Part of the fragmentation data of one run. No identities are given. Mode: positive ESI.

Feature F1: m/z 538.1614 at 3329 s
[283.0481, 100];
[417.0345, 88];
[281.0509, 88];
[149.0447, 73];
[301.0587, 65];
[299.0612, 58];
[282.0513, 40];
[300.0618, 26];
[147.0654, 26];
[346.9738, 22];
[151.0414, 20];
[343.0149, 18];
[328.9631, 15];
[221.0841, 15]

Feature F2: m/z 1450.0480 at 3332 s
[725.5893, 100];
[724.5588, 67];
[726.5548, 50];
[364.3749, 36];
[947.9204, 22];
[948.9442, 22];
[365.3326, 17];
[361.2747, 16];
[362.3575, 7];
[584.6924, 7];
[583.6309, 6];
[366.3798, 6];
[946.7168, 5];
[585.7556, 5]

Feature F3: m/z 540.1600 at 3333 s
[283.0484, 100];
[419.0324, 70];
[301.0590, 66];
[149.0448, 45];
[285.0458, 39];
[151.0415, 36];
[284.0491, 34];
[281.0511, 29];
[303.0565, 28];
[282.0515, 24];
[417.0344, 24];
[302.0594, 22];
[418.0351, 21];
[299.0609, 17]

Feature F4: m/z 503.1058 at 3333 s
[149.0448, 100];
[281.0511, 85];
[299.0616, 54];
[344.9764, 41];
[326.9657, 32];
[147.0655, 32];
[221.0842, 23];
[341.0176, 16];
[415.0367, 13];
[167.0554, 11];
[359.0284, 10];
[239.0949, 6]

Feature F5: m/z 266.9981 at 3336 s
[224.9788, 100]

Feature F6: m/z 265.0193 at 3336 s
[265.0195, 100];
[265.2535, 2];
[264.9731, 1];
[265.0767, 1]

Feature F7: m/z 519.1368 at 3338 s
[281.0509, 100];
[299.0615, 61];
[149.0446, 57];
[344.9761, 25];
[147.0656, 24];
[415.0352, 22];
[326.9650, 20];
[221.0838, 14];
[341.0188, 12];
[225.0433, 6];
[223.0636, 6];
[359.0286, 6];
[167.0540, 5];
[431.7817, 5]

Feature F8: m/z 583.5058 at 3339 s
[279.2280, 100];
[565.5565, 29];
[269.1916, 22];
[491.5128, 19];
[285.1893, 18];
[203.0961, 10];
[277.3105, 10];
[509.5102, 7];
[547.6201, 7];
[267.1423, 7];
[425.4040, 6];
[271.2616, 6];
[481.5647, 5];
[297.2080, 5]

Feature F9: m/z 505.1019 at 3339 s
[149.0446, 100];
[281.0507, 54];
[283.0481, 54];
[417.0342, 53];
[147.0654, 38];
[301.0584, 37];
[299.0614, 34];
[346.9740, 34];
[151.0413, 29];
[328.9630, 25];
[282.0514, 19];
[343.0144, 19];
[221.0840, 18];
[361.0259, 15]

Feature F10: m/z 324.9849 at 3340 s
[324.9861, 100];
[309.9616, 1]

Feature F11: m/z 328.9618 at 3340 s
[328.9626, 100];
[98.9835, 1];
[312.9715, 1];
[234.2404, 1];
[234.2537, 1]

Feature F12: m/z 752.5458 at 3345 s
[365.3060, 100];
[364.2833, 71];
[734.6324, 58];
[366.2731, 52];
[391.2888, 51];
[388.3082, 42];
[389.3019, 35];
[390.2907, 34];
[392.3102, 28];
[387.3352, 22];
[362.2896, 11];
[361.3045, 6];
[363.3047, 6];
[611.6085, 5]

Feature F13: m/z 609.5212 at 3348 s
[279.2432, 100];
[591.5881, 36];
[305.2863, 23];
[517.5654, 9];
[355.1964, 9];
[311.2665, 7];
[285.2288, 6];
[269.2101, 6];
[535.5841, 5];
[313.2292, 5];
[277.2240, 5];
[287.2297, 5];
[213.1862, 5];
[201.1548, 4]

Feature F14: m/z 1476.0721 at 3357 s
[716.5544, 100];
[760.6140, 98];
[774.7312, 15];
[1417.1313, 10];
[943.8461, 10];
[730.6732, 9];
[758.7449, 5];
[770.7139, 4];
[742.7234, 4];
[734.4324, 4]

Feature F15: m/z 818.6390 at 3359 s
[184.0125, 100];
[760.8033, 65];
[633.7980, 25];
[759.6890, 24];
[677.7568, 14];
[309.3396, 11];
[758.7700, 7];
[552.4970, 5]

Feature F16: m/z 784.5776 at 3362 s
[724.6545, 100];
[725.5764, 38];
[600.6412, 14];
[723.6935, 10];
[184.0112, 8];
[601.6362, 5]

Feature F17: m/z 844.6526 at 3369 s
[786.8091, 100];
[785.7332, 72];
[659.6413, 45];
[184.0751, 13];
[784.8243, 12];
[703.8277, 7];
[826.7656, 5]

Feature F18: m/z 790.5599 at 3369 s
[605.6246, 100];
[184.0323, 25];
[731.5745, 15];
[185.0023, 8];
[186.0023, 8]

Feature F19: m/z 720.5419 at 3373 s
[579.5539, 100];
[578.6315, 21];
[183.9744, 17];
[577.6165, 9]

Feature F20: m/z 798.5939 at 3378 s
[184.0024, 100];
[755.5463, 90];
[739.5283, 25];
[657.6070, 18];
[675.6030, 9];
[412.2895, 7];
[613.6368, 6];
[507.3743, 5]

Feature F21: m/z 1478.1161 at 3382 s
[718.5812, 100];
[760.6404, 65];
[692.7473, 25];
[744.7974, 11];
[786.7175, 10];
[706.7784, 9];
[732.6977, 9];
[774.7753, 7];
[1419.0221, 7];
[761.7433, 7];
[943.7866, 6];
[787.7367, 6];
[745.7511, 5];
[746.7982, 4]

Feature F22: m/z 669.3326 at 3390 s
[652.2673, 100];
[295.2960, 88];
[340.0462, 29];
[277.3174, 9];
[650.8970, 4]

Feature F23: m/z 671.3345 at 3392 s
[654.2452, 100];
[295.3125, 50];
[297.2895, 24];
[296.3238, 21];
[342.1030, 15];
[653.0607, 12];
[341.1223, 11];
[340.1292, 6]

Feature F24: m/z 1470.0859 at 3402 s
[603.6094, 100];
[727.6442, 46];
[604.6974, 45];
[744.6010, 42];
[745.4944, 36];
[966.8556, 27];
[585.5902, 20];
[751.7280, 19];
[726.5879, 18];
[709.8156, 15];
[1330.4246, 13];
[735.6985, 10];
[967.8450, 9];
[991.9226, 9]

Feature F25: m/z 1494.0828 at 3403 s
[760.7556, 100];
[734.6499, 88];
[761.6578, 80];
[735.6401, 54];
[733.6758, 31];
[748.6418, 21];
[774.7461, 19];
[775.7417, 17];
[749.7502, 11];
[762.7162, 11];
[732.7581, 9];
[944.8132, 9];
[1435.3175, 8];
[1436.2030, 7]

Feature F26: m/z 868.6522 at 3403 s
[810.6614, 100];
[683.7640, 73];
[809.6620, 20];
[808.5764, 10];
[685.5095, 7];
[604.7562, 6];
[850.6600, 5];
[682.7139, 5];
[781.6828, 4]

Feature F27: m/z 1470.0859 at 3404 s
[603.6208, 100];
[744.7346, 60];
[726.8138, 39];
[734.7104, 22];
[735.6890, 18];
[736.6672, 18];
[364.3527, 13];
[1187.3862, 10];
[363.3405, 9];
[721.1085, 8];
[752.6262, 6];
[746.6061, 6];
[1438.2098, 6];
[390.2505, 5]

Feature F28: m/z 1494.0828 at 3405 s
[760.6708, 100];
[734.6436, 89];
[733.7180, 48];
[732.6777, 38];
[761.7750, 32];
[774.7727, 19];
[748.7671, 15];
[762.7732, 10];
[943.7668, 9];
[1435.1881, 8];
[746.7168, 7];
[775.7468, 6];
[747.8385, 5];
[944.7714, 5]

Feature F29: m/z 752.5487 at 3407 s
[393.3505, 100];
[611.6238, 86];
[392.3475, 69];
[365.2880, 57];
[394.3291, 52];
[734.6242, 49];
[364.2861, 43];
[366.3062, 28];
[360.2975, 26];
[388.3268, 21];
[361.2782, 17];
[359.3076, 16];
[390.3332, 16];
[389.3478, 14]

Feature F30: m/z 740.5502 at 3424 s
[379.3050, 100];
[378.3238, 73];
[380.2826, 60];
[722.6321, 30];
[362.3045, 27];
[599.5764, 24];
[681.5491, 18];
[363.3022, 18];
[361.3030, 15];
[697.5405, 5]

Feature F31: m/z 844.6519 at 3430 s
[659.7296, 100];
[786.7090, 41];
[703.7161, 12];
[785.6675, 11]

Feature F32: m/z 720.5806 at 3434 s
[184.0039, 100];
[184.9740, 18];
[479.4000, 5]

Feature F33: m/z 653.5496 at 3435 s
[653.5570, 100];
[367.2943, 36];
[341.2908, 12];
[369.2703, 11];
[201.1435, 6];
[170.9913, 5];
[267.2622, 5];
[213.0755, 5];
[199.0322, 5];
[185.1073, 5];
[173.0293, 4];
[159.0096, 4];
[144.9817, 4];
[157.0177, 4]

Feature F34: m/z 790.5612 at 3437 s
[605.6149, 100];
[649.5984, 21];
[747.5104, 21];
[183.9962, 12];
[731.5826, 6]

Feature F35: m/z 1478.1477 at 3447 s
[760.7507, 100];
[718.6630, 99];
[761.7217, 68];
[719.6853, 55];
[774.7022, 17];
[732.7736, 15];
[775.7457, 10];
[733.7150, 10];
[943.7081, 9];
[760.1317, 9];
[1420.1740, 8];
[901.7909, 7];
[944.8525, 6];
[734.6947, 5]

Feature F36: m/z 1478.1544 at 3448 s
[760.6903, 100];
[718.6478, 95];
[774.7280, 17];
[732.6774, 14];
[943.7346, 10];
[759.9508, 10];
[1419.1989, 6];
[744.6758, 6];
[901.7505, 5];
[758.7024, 4]

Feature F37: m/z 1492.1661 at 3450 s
[774.7003, 100];
[718.6714, 88];
[788.7175, 16];
[732.7019, 14];
[957.7649, 8];
[744.6805, 7];
[748.7040, 6];
[745.7151, 6];
[746.7000, 5];
[1433.1875, 5];
[901.7496, 5];
[747.7192, 4]

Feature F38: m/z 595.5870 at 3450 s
[282.2786, 100];
[299.3054, 55];
[281.2951, 30];
[355.0696, 24];
[296.2953, 16];
[310.3106, 9];
[537.5352, 9];
[221.0831, 8];
[149.0449, 7];
[266.9970, 7];
[400.9887, 6];
[357.3485, 6];
[281.0475, 6];
[527.4319, 5]

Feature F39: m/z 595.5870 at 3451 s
[537.5737, 100];
[577.5689, 26];
[355.1618, 13]

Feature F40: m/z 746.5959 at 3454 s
[183.9842, 100];
[184.9845, 23];
[185.9996, 7];
[505.4151, 5]

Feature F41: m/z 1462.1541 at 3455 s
[744.6741, 100];
[718.6755, 94];
[758.6791, 15];
[732.6877, 13];
[927.6957, 8];
[901.7367, 7];
[1403.1375, 6]

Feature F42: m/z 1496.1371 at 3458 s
[721.6594, 100];
[722.6643, 85];
[775.7416, 53];
[776.7298, 49];
[720.7454, 38];
[774.6562, 31];
[777.7301, 27];
[958.7863, 18];
[789.7802, 18];
[959.8456, 17];
[723.7679, 13];
[736.7026, 13];
[791.6622, 11];
[1438.2567, 9]

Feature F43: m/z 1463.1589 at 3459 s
[720.7263, 100];
[744.7125, 82];
[719.7987, 24];
[745.6989, 23];
[718.7141, 18];
[758.7253, 15];
[734.8038, 12];
[927.7363, 11];
[746.7098, 10];
[1405.2020, 7];
[903.7826, 6]

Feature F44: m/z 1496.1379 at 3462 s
[721.7042, 100];
[720.7067, 85];
[775.7535, 65];
[776.7498, 52];
[774.8297, 52];
[722.7541, 40];
[958.8291, 14];
[789.8386, 13];
[735.7913, 11];
[734.7379, 10];
[788.9075, 10];
[1136.4209, 8];
[790.8680, 8];
[959.9635, 7]

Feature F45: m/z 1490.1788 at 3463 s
[745.6829, 100];
[744.6923, 97];
[746.6826, 53];
[758.6625, 15];
[759.6876, 12];
[928.7610, 10];
[927.6843, 8];
[760.7146, 7];
[770.7017, 6];
[720.7485, 6];
[1431.2671, 5]

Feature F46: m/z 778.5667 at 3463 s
[393.3540, 100];
[390.3325, 81];
[392.3480, 74];
[760.6819, 44];
[394.3470, 44];
[386.3311, 29];
[389.3680, 29];
[387.3409, 18];
[385.3269, 18];
[759.7261, 12];
[184.0089, 9];
[637.7482, 4]

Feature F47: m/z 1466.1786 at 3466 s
[720.6984, 100];
[746.6917, 77];
[721.6659, 70];
[745.6830, 48];
[744.6713, 33];
[722.6919, 28];
[734.6902, 18];
[760.7033, 12];
[759.7079, 10];
[735.6749, 10];
[1407.2849, 8];
[747.6845, 8];
[928.7429, 7];
[929.8262, 7]

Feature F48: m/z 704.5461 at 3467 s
[365.3010, 100];
[364.3099, 72];
[366.2766, 56];
[686.6270, 41];
[340.3089, 28];
[339.3207, 17];
[341.3301, 17];
[391.3136, 12];
[184.0118, 10];
[390.2655, 8];
[392.3118, 8];
[685.6859, 8]

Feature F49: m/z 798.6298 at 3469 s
[184.0732, 100];
[755.4977, 40];
[657.5217, 19];
[185.0768, 19];
[164.0082, 12];
[487.2216, 6];
[186.0775, 5];
[120.9660, 5]

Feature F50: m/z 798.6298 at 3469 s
[755.5753, 100];
[184.0098, 41];
[657.5982, 16];
[675.6096, 10];
[738.6036, 8];
[185.0150, 6];
[414.2891, 5]

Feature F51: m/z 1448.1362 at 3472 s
[746.6788, 100];
[745.6859, 53];
[744.6454, 22];
[604.7134, 20];
[603.6338, 14];
[605.7382, 12];
[703.5602, 6];
[968.0233, 6];
[702.5999, 5];
[968.9982, 4];
[704.7494, 4]

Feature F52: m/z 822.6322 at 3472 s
[183.9937, 100];
[763.5963, 27];
[184.9438, 10];
[639.6385, 4]

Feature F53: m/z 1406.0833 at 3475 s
[703.6202, 100];
[702.5927, 62];
[704.7088, 56];
[364.2228, 50];
[925.8292, 25];
[365.2958, 24];
[926.9458, 21];
[340.2959, 17];
[339.3640, 10];
[366.2575, 9];
[563.5596, 9];
[561.6404, 8];
[685.6072, 8];
[924.8190, 7]

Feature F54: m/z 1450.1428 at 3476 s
[747.7081, 100];
[748.6846, 85];
[746.6926, 39];
[718.7095, 9];
[732.7126, 6];
[929.6333, 4]

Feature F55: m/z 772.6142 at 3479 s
[184.0192, 100];
[184.9938, 17];
[631.6785, 11];
[505.4068, 5];
[185.9953, 5];
[712.5842, 4]

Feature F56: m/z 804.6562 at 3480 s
[605.6116, 100];
[419.3263, 25];
[418.3429, 18];
[746.6693, 17];
[420.3381, 17];
[619.6976, 8];
[786.6287, 7];
[386.2960, 7];
[635.5799, 6];
[387.3136, 4];
[745.7022, 4]

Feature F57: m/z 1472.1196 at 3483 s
[629.6385, 100];
[771.7640, 63];
[753.6975, 50];
[1455.2614, 44];
[910.5455, 37];
[628.9403, 34];
[574.2505, 30];
[1425.8361, 29];
[340.3344, 27];
[586.7351, 26];
[1061.8707, 25];
[992.9542, 25];
[723.8414, 24];
[563.5750, 23]

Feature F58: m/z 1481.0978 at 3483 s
[720.7729, 100];
[760.7546, 64];
[761.6622, 62];
[721.7437, 59];
[747.6528, 57];
[746.6701, 54];
[734.6594, 46];
[735.6091, 20];
[748.6383, 15];
[1422.0331, 14];
[943.7377, 10];
[749.7466, 9];
[774.7543, 7];
[733.6970, 7]

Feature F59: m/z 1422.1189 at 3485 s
[720.7263, 100];
[578.7567, 28];
[719.6614, 22];
[579.7183, 22];
[718.7343, 11];
[577.7537, 9];
[703.6769, 8];
[1404.3707, 6];
[702.6007, 6];
[364.3548, 5];
[722.0326, 4]

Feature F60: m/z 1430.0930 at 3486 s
[728.5945, 100];
[702.6050, 65];
[950.8160, 45];
[390.2888, 40];
[364.2654, 21];
[339.3072, 18];
[587.7233, 12];
[561.5950, 9];
[710.6691, 5]

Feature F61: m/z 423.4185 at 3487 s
[369.4066, 100];
[349.3690, 13];
[331.3626, 5];
[351.3789, 5]

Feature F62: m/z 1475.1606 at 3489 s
[995.8247, 100];
[772.7767, 56];
[747.6228, 45];
[746.6794, 32];
[730.7263, 28];
[705.6926, 23];
[770.6931, 21];
[773.7308, 21];
[870.7375, 21];
[768.7955, 20];
[771.7025, 12];
[995.0377, 11];
[683.7773, 7];
[966.6981, 6]

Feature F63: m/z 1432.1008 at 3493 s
[728.6434, 100];
[729.6243, 99];
[704.5941, 76];
[730.6124, 56];
[703.6158, 55];
[390.2584, 53];
[563.5588, 47];
[952.8829, 47];
[951.8337, 42];
[702.5844, 39];
[339.2458, 28];
[391.2954, 24];
[364.3372, 19];
[587.5769, 16]

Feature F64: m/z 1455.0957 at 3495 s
[728.6439, 100];
[753.6871, 43];
[752.7061, 42];
[390.3214, 37];
[976.9062, 30];
[392.3080, 22];
[754.6951, 17];
[703.6630, 16];
[704.7163, 15];
[587.6401, 14];
[702.6360, 14];
[339.2717, 12];
[563.6493, 12];
[393.3550, 8]

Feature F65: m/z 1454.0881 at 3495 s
[752.6500, 100];
[702.6016, 36];
[392.2943, 30];
[952.8323, 19];
[974.8722, 16];
[751.9957, 13];
[364.2735, 12];
[611.5773, 12];
[361.2763, 9];
[561.6647, 6];
[339.2819, 4];
[734.7236, 4]

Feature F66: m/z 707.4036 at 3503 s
[351.3660, 100];
[690.2609, 61];
[322.0384, 31];
[333.4086, 24];
[566.6517, 15];
[184.0371, 14];
[565.6449, 8];
[609.6385, 7];
[564.5760, 5];
[587.7221, 4]

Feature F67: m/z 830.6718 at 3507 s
[771.5837, 100];
[631.6091, 93];
[645.7361, 93];
[183.9927, 81];
[830.6776, 50];
[689.7561, 40];
[812.7277, 32];
[787.6996, 29];
[445.4521, 19];
[772.8127, 17];
[773.6152, 17];
[446.4753, 12];
[185.1138, 12];
[813.8967, 7]

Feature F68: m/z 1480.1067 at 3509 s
[746.6243, 100];
[734.6819, 74];
[760.6975, 50];
[720.7147, 47];
[747.6823, 32];
[748.7037, 30];
[718.7461, 11];
[733.8556, 11];
[761.6659, 10];
[903.7926, 10];
[732.8240, 9];
[762.6669, 8];
[752.6454, 8];
[1421.3628, 7]

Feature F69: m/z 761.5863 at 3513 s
[184.0222, 100];
[294.3183, 14];
[184.9980, 13];
[295.3409, 5]

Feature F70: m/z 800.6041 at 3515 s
[757.5492, 100];
[183.9930, 34];
[659.6212, 14];
[677.6498, 9];
[414.3030, 9]

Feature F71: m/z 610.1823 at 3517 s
[355.0697, 100];
[221.0842, 31];
[285.0094, 21];
[281.0509, 20];
[400.9842, 15];
[149.0447, 14];
[299.0615, 14];
[266.9988, 11];
[415.0366, 10];
[239.0948, 9];
[147.0654, 4];
[418.9946, 4]

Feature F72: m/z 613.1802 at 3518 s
[357.0673, 100];
[149.0447, 95];
[221.0841, 87];
[287.0066, 84];
[358.0675, 81];
[356.0701, 78];
[286.0096, 78];
[285.0095, 76];
[222.0849, 56];
[282.0511, 51];
[283.0484, 49];
[403.9816, 49];
[223.0807, 48];
[402.9823, 44]

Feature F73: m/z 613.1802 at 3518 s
[357.0795, 100];
[358.0671, 95];
[356.0683, 81];
[355.0802, 38];
[580.1640, 11];
[596.0698, 9];
[373.1579, 6];
[221.0987, 5];
[283.0125, 5];
[374.0681, 5];
[282.0242, 5]

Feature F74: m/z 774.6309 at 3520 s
[184.0172, 100];
[731.5956, 42];
[185.0001, 16];
[633.6180, 7];
[186.0091, 5];
[774.6412, 4]

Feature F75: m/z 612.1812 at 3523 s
[357.0673, 100];
[355.0697, 64];
[356.0701, 42];
[221.0841, 31];
[149.0446, 22];
[281.0509, 19];
[285.0095, 19];
[402.9823, 18];
[283.0478, 14];
[287.0066, 13];
[223.0802, 13];
[299.0615, 12];
[417.0341, 12];
[239.0947, 11]

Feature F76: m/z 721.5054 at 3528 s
[184.0151, 100];
[184.9961, 20];
[581.6442, 18];
[580.6778, 10];
[663.5588, 5]

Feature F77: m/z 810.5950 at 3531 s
[627.5317, 100];
[751.5240, 73];
[146.9817, 70];
[810.5977, 50];
[605.5505, 38];
[184.0732, 25]

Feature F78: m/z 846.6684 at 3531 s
[788.7216, 100];
[787.6882, 57];
[705.6727, 57];
[661.7333, 54];
[184.0183, 14];
[786.6849, 10];
[660.7671, 9];
[659.6849, 4]

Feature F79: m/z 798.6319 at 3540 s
[183.9870, 100];
[657.6528, 14];
[184.9779, 13];
[656.6846, 5];
[738.6405, 4]

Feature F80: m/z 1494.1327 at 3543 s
[606.6310, 100];
[747.7231, 94];
[746.6228, 68];
[605.7070, 61];
[748.6793, 53];
[607.7159, 49];
[788.6367, 9];
[732.7648, 6];
[720.7184, 4]

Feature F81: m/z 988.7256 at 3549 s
[970.8772, 100];
[646.7889, 47];
[788.9674, 30];
[826.9962, 29];
[574.9446, 23];
[808.9081, 22];
[458.2689, 20];
[959.3543, 18];
[928.7687, 15];
[648.4293, 15];
[824.9396, 13];
[867.8333, 13];
[898.5125, 11];
[631.5933, 11]

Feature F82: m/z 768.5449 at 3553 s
[725.5648, 100];
[627.6214, 56];
[709.5956, 52];
[645.6281, 6];
[708.8741, 5]

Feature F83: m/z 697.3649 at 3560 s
[323.2793, 100];
[680.3582, 62];
[340.0128, 28];
[305.3050, 17];
[679.7077, 16];
[678.6652, 7]

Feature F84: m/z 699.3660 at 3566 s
[682.3259, 100];
[323.2939, 67];
[325.3761, 40];
[324.3789, 30];
[681.4714, 24];
[341.9776, 18];
[339.9977, 15];
[680.3939, 7];
[307.3019, 6];
[340.9953, 5]

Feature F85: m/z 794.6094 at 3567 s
[184.0732, 100];
[735.5287, 59];
[794.6035, 19];
[589.5547, 16];
[653.5471, 15];
[611.5375, 12];
[164.0083, 11];
[146.9817, 10];
[631.5654, 7];
[751.5234, 6]

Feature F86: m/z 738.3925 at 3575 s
[695.5753, 100];
[378.2893, 6];
[400.3007, 5];
[597.6227, 5];
[295.3056, 5];
[615.7017, 4]

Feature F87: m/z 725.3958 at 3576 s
[364.2823, 100];
[627.6307, 76];
[601.6766, 75];
[681.5395, 62];
[365.2797, 58];
[600.6453, 41];
[682.6303, 34];
[361.2964, 28];
[666.6022, 26];
[707.6652, 24];
[362.2992, 22];
[605.6766, 10];
[386.2628, 9];
[579.6647, 7]

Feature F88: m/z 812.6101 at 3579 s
[752.6909, 100];
[753.5680, 31];
[628.6760, 14];
[751.9211, 13];
[184.0233, 6];
[629.6686, 4]

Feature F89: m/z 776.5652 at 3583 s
[184.0734, 100];
[733.5139, 46];
[164.0084, 21];
[635.5374, 13];
[385.2741, 8];
[613.5557, 8];
[120.9661, 7];
[185.0770, 6];
[465.2377, 5]

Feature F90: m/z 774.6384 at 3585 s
[183.9886, 100];
[731.5801, 15];
[185.0170, 14];
[633.6759, 14];
[774.6373, 4]

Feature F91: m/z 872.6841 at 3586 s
[687.6937, 100];
[814.7733, 29];
[731.6711, 19];
[813.7229, 15];
[309.3027, 12];
[854.7648, 8]

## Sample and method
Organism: Homo sapiens
MS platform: LTQ Orbitrap Velos
Preparation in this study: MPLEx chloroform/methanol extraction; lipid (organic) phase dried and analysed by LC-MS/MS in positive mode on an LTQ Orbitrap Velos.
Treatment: MERS-CoV delta16 mutant infection
Method: lipidomics, positive mode
Material: Calu-3 2B4 cells
Time: 3 hours
Data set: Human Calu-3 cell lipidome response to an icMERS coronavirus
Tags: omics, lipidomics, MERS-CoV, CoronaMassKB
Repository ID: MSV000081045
